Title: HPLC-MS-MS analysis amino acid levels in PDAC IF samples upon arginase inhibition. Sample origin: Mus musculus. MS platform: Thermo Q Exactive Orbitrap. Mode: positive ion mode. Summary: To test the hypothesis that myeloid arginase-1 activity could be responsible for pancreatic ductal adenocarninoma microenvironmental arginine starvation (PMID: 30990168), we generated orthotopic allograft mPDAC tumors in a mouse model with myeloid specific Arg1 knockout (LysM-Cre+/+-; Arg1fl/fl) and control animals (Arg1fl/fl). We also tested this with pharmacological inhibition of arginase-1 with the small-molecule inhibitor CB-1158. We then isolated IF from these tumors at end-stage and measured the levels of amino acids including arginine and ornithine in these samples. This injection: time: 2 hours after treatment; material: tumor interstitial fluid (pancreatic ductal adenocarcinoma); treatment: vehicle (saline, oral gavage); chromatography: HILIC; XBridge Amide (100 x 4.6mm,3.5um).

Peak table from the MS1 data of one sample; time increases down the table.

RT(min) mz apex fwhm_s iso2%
9.19 326.9046 1.5e5 6 -
9.19 135.9770 1.4e5 13 -
9.19 405.0628 1.2e5 6 -
9.19 192.0394 1.2e5 7 -
9.22 225.0832 6.2e5 9 -
9.22 406.9096 5.8e5 7 -
9.22 368.9328 5.1e5 9 -
9.22 187.0696 3.7e5 14 -
9.22 106.9504 3.5e5 14 -
9.22 447.1078 3.2e5 7 -
9.22 330.9560 3.1e5 9 -
9.22 265.1114 2.7e5 23 -
9.22 278.8988 2.5e5 9 -
9.22 307.0860 2.4e5 7 -
9.22 358.9042 2.3e5 9 -
9.22 488.9126 2.2e5 6 -
9.22 304.9413 2.2e5 9 -
9.22 440.9069 2.1e5 7 -
9.22 360.9571 2.1e5 10 -
9.22 360.9016 1.8e5 7 -
9.22 252.9247 1.4e5 6 -
9.22 154.0204 1.3e5 10 -
9.22 290.9635 1.2e5 7 -
9.22 231.9952 1.2e5 6 -
9.22 176.0082 1.1e5 9 -
9.22 75.2352 1.1e5 6 -
9.22 336.9430 1.1e5 6 -
9.24 188.9532 6.4e5 10 -
9.24 314.9822 5.6e5 8 -
9.24 232.9796 4.0e5 11 -
9.24 209.0515 3.7e5 16 -
9.24 450.9357 3.4e5 7 -
9.24 200.0405 3.1e5 17 -
9.24 262.9249 3.0e5 17 -
9.24 286.9516 2.9e5 13 -
9.24 149.9926 2.4e5 10 -
9.24 98.9185 2.2e5 10 -
9.24 146.9253 1.9e5 9 -
9.24 150.0136 1.8e5 11 -
9.24 148.0842 1.5e5 14 -
9.24 412.9589 1.4e5 6 -
9.24 178.9925 1.3e5 10 -
9.24 152.9745 9.0e4 7 -
9.24 91.7423 7.3e4 11 -
9.26 178.0585 3.9e5 13 -
9.26 472.9387 2.9e5 10 -
9.26 178.9246 2.4e5 11 -
9.26 146.0123 2.4e5 8 -
9.26 396.9849 1.9e5 19 -
9.26 344.9274 1.9e5 8 -
9.26 313.9986 1.2e5 10 -
9.26 291.0545 1.1e5 8 -
9.26 426.9307 1.1e5 7 -
9.26 121.0158 9.0e4 6 -
9.26 299.9830 8.1e4 6 -
9.29 434.9618 5.0e5 11 -
9.29 342.9301 4.1e5 10 -
9.29 424.9327 4.0e5 10 -
9.29 216.9843 2.5e5 11 -
9.29 71.2417 1.8e5 16 -
9.29 238.9663 1.5e5 11 -
9.29 478.9883 1.3e5 13 -
9.29 236.9505 1.1e5 13 -
9.29 344.8996 1.0e5 7 -
9.31 134.0186 6.7e5 55 -
9.31 274.9897 2.1e5 17 -
9.31 180.8940 1.7e5 11 -
9.31 262.8976 1.4e5 7 -
9.31 320.9686 1.3e5 13 -
9.31 138.0259 1.2e5 18 -
9.31 318.9535 1.2e5 10 -
9.31 203.0020 8.7e4 11 -
9.33 67.2484 4.4e5 8 -
9.33 258.0691 1.3e5 40 -
9.36 164.9203 5.2e5 13 -
9.36 246.9232 3.9e5 10 -
9.36 142.9384 3.4e5 10 -
9.36 228.9830 2.6e5 42 -
9.36 183.9648 1.8e5 10 -
9.36 136.0060 1.8e5 45 -
9.38 268.9742 5.4e5 23 -
9.38 186.9013 4.1e5 42 -
9.38 492.9311 1.9e5 7 -
9.38 351.0776 1.6e5 14 -
9.38 346.0264 1.2e5 10 -
9.38 183.0827 1.2e5 10 -
9.38 190.0024 1.1e5 11 -
9.38 350.7585 1.0e5 8 -
9.38 174.0137 9.4e4 14 -
9.38 64.9775 6.6e4 11 -
9.41 269.0467 3.4e5 11 -
9.41 328.9263 3.0e5 11 -
9.41 410.9288 2.5e5 10 -
9.41 176.0292 2.2e5 42 -
9.41 351.0739 1.3e5 10 -
9.41 187.0633 1.3e5 13 -
9.41 76.4784 6.8e4 13 -
9.43 186.9639 4.6e5 20 -
9.43 187.0229 4.3e5 17 -
9.43 187.0872 4.2e5 17 -
9.43 268.9438 3.5e5 14 -
9.43 269.1572 3.2e5 18 -
9.43 132.0030 2.6e5 31 -
9.43 354.0082 2.3e5 41 -
9.43 168.0639 9.3e4 13 -
9.45 328.9531 3.9e5 51 -
9.45 463.0141 3.6e5 40 -
9.45 216.0217 2.4e5 35 -
9.45 351.2379 1.2e5 24 -
9.48 490.9620 6.5e5 44 -
9.48 67.2484 5.6e5 20 -
9.48 280.0917 4.0e5 7 -
9.48 146.0246 3.6e5 51 -
9.48 176.0657 3.1e5 54 -
9.48 120.0031 2.9e5 37 -
9.48 206.0393 2.8e5 34 -
9.48 286.9764 2.7e5 11 -
9.48 87.7489 2.6e5 47 -
9.48 108.2495 2.0e5 47 -
9.48 284.0092 2.0e5 39 -
9.48 409.9623 1.5e5 30 -
9.48 181.1197 1.2e5 10 -
9.48 89.9681 7.3e4 13 -
9.50 246.9507 7.8e5 54 -
9.50 381.0114 6.1e5 40 -
9.50 269.0217 5.0e5 46 -
9.50 187.0257 4.6e5 17 -
9.50 162.0498 3.6e5 49 -
9.50 106.0391 3.4e5 49 -
9.50 105.0383 2.8e5 24 -
9.50 433.0431 2.4e5 34 -
9.50 298.0242 2.2e5 40 -
9.50 75.0570 2.0e5 27 -
9.50 105.0218 1.9e5 14 -
9.50 337.9887 1.7e5 18 -
9.52 105.0306 3.5e5 9 -
9.52 146.0126 3.5e5 20 -
9.52 160.0342 2.6e5 41 -
9.52 64.0217 1.7e5 11 -
9.52 350.9263 1.2e5 28 -
9.55 186.9811 5.7e5 45 -
9.55 269.0258 3.2e5 28 -
9.55 104.9541 2.7e5 13 -
9.55 105.0456 2.6e5 20 -
9.55 164.0291 2.4e5 51 -
9.55 64.0348 1.6e5 44 -
9.55 166.0166 1.6e5 51 -
9.57 433.0344 5.9e5 45 -
9.57 105.0045 4.3e5 25 -
9.57 146.0131 4.2e5 32 -
9.57 410.9559 3.6e5 44 -
9.57 186.9760 3.1e5 39 -
9.57 104.9991 3.1e5 24 -
9.57 272.0060 2.9e5 21 -
9.57 268.9657 2.5e5 23 -
9.57 244.0521 1.2e5 37 -
9.57 62.4864 1.0e5 38 -
9.57 76.4790 8.9e4 29 -
9.59 432.9724 4.6e5 46 -
9.59 104.9528 3.8e5 38 -
9.59 65.0129 3.7e5 45 -
9.59 268.8368 3.2e5 48 -
9.59 148.0228 2.4e5 54 -
9.59 121.9742 2.1e5 68 -
9.59 350.7618 1.5e5 13 -
9.59 105.0706 1.3e5 51 -
9.59 123.9714 8.4e4 25 -
9.62 186.9031 3.4e5 43 -
9.62 63.9975 1.6e5 17 -
9.62 105.0206 1.4e5 42 -
9.62 144.0653 7.4e4 20 -
9.64 104.9798 4.4e5 27 -
9.64 268.9485 3.6e5 28 -
9.64 146.0236 2.8e5 48 -
9.64 64.0100 2.0e5 31 -
9.64 162.0757 1.1e5 126 -
9.64 145.9984 9.0e4 32 -
9.66 269.0175 7.2e5 51 -
9.66 351.0183 7.1e5 42 -
9.66 62.9818 6.8e5 27 -
9.66 433.0272 5.4e5 34 -
9.66 187.0447 3.6e5 44 -
9.66 105.0387 3.3e5 24 -
9.66 351.0296 3.1e5 22 -
9.66 136.0480 2.6e5 51 -
9.66 269.0445 2.3e5 25 -
9.66 436.0112 2.0e5 42 -
9.66 268.8786 1.7e5 17 -
9.66 123.0027 1.5e5 31 -
9.66 104.9736 1.2e5 37 -
9.66 104.9756 1.1e5 15 -
9.66 119.0578 1.1e5 31 -
9.66 145.9542 8.3e4 38 -
9.66 64.0020 8.3e4 24 -
9.69 164.9478 2.4e5 50 -
9.69 186.9259 2.1e5 30 -
9.69 469.3273 1.8e5 27 -
9.69 188.1921 1.7e5 18 -
9.69 104.9638 1.6e5 15 -
9.69 271.0655 1.5e5 21 -
